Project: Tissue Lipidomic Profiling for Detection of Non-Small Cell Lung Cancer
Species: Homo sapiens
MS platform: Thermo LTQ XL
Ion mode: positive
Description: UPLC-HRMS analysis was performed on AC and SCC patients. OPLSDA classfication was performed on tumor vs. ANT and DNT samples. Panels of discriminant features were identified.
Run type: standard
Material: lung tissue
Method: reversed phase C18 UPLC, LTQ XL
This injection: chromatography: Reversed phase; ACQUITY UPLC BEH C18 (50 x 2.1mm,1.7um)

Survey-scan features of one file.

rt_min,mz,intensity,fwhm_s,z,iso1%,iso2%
4.41,205.086,2.9e3,24,-,-,-
4.41,618.948,2.7e3,48,-,-,-
4.41,431.413,2.6e3,82,-,-,-
4.41,88.575,1.9e3,99,-,-,-
4.41,139.049,1.9e3,169,-,-,-
4.41,196.125,1.8e3,19,-,-,-
4.41,241.779,1.7e3,60,-,-,-
4.41,102.130,1.5e3,46,-,-,-
4.41,283.930,1.2e3,58,-,-,-
4.45,146.980,2.2e3,26,-,-,-
4.45,234.132,1.3e3,22,-,-,-
4.49,113.106,8.7e3,29,-,-,-
4.49,80.947,3.5e3,14,-,-,-
4.49,70.934,2.5e3,84,-,-,-
4.49,240.145,2.4e3,24,-,-,-
4.49,325.221,1.8e3,14,-,-,-
4.49,149.021,1.1e3,12,-,-,-
4.49,186.111,1.0e3,26,-,-,-
4.53,163.122,2.6e3,36,-,-,-
4.53,407.333,1.9e3,53,-,-,-
4.53,328.261,1.7e3,67,-,-,-
4.53,458.436,1.7e3,19,-,-,-
4.53,102.131,1.3e3,17,-,-,-
4.57,469.324,6.1e3,12,-,-,-
4.57,386.350,3.6e3,77,-,-,-
4.57,228.196,3.1e3,36,-,-,-
4.57,358.369,2.6e3,133,-,-,-
4.57,289.225,2.0e3,114,-,-,-
4.61,54.712,1.1e4,12,-,-,-
4.61,328.287,4.0e3,12,-,-,-
4.61,315.791,2.0e3,48,-,-,-
4.61,172.133,1.9e3,17,-,-,-
4.61,457.396,1.7e3,36,-,-,-
4.61,161.106,1.6e3,53,-,-,-
4.61,172.096,1.6e3,24,-,-,-
4.61,186.979,1.5e3,31,-,-,-
4.61,127.085,1.4e3,38,-,-,-
4.61,178.158,1.2e3,24,-,-,-
4.61,220.038,8.6e2,24,-,-,-
4.65,457.432,4.9e3,92,-,-,-
